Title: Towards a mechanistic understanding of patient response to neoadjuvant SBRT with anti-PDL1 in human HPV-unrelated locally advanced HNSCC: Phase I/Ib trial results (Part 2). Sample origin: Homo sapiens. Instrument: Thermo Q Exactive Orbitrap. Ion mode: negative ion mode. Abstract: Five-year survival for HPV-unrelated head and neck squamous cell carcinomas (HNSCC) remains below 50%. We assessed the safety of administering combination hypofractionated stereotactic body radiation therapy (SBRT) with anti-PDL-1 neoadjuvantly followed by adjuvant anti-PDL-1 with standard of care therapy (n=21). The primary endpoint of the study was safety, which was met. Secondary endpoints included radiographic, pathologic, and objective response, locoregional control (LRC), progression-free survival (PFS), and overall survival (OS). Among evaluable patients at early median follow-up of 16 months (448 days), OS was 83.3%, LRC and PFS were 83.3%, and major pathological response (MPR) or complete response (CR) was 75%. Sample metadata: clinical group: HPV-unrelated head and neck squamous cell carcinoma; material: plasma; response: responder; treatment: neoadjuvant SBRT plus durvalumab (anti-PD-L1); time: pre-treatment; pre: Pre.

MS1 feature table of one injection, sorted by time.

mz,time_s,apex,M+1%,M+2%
219.087,114,6.6e3,-,-
240.160,114,1.5e5,15,-
590.346,114,1.4e5,35,-
138.018,114,1.2e5,-,-
407.208,114,8.3e4,-,-
604.362,114,7.9e4,34,-
830.592,114,4.8e4,-,-
421.223,114,4.1e4,-,-
325.166,114,4.0e4,-,-
762.585,114,3.6e4,29,-
392.977,114,2.0e4,-,-
263.129,114,1.7e4,-,-
827.564,114,1.7e4,-,-
552.331,114,1.7e4,-,-
580.318,114,1.5e4,-,-
293.140,114,8.6e3,-,-
636.350,114,7.6e3,-,-
569.273,115,9.6e4,-,-
201.149,115,6.6e4,-,-
315.181,115,3.0e4,-,-
187.133,115,1.5e5,-,-
530.302,115,7.5e4,-,-
532.298,115,2.6e4,-,-
608.318,115,1.8e4,-,-
845.610,115,1.5e4,-,-
612.261,115,1.2e4,-,-
311.187,115,8.8e3,-,-
339.145,115,6.7e3,-,-
619.289,116,1.4e5,-,-
595.289,116,1.1e5,-,-
150.001,116,6.7e4,-,-
219.105,116,5.1e4,-,-
235.082,116,4.5e4,-,-
556.325,116,2.1e4,-,-
241.181,116,1.6e4,-,-
842.591,116,1.5e4,58,-
857.675,116,1.1e4,-,-
582.378,116,1.7e5,31,7
747.566,116,1.2e5,48,13
239.067,116,5.4e4,-,-
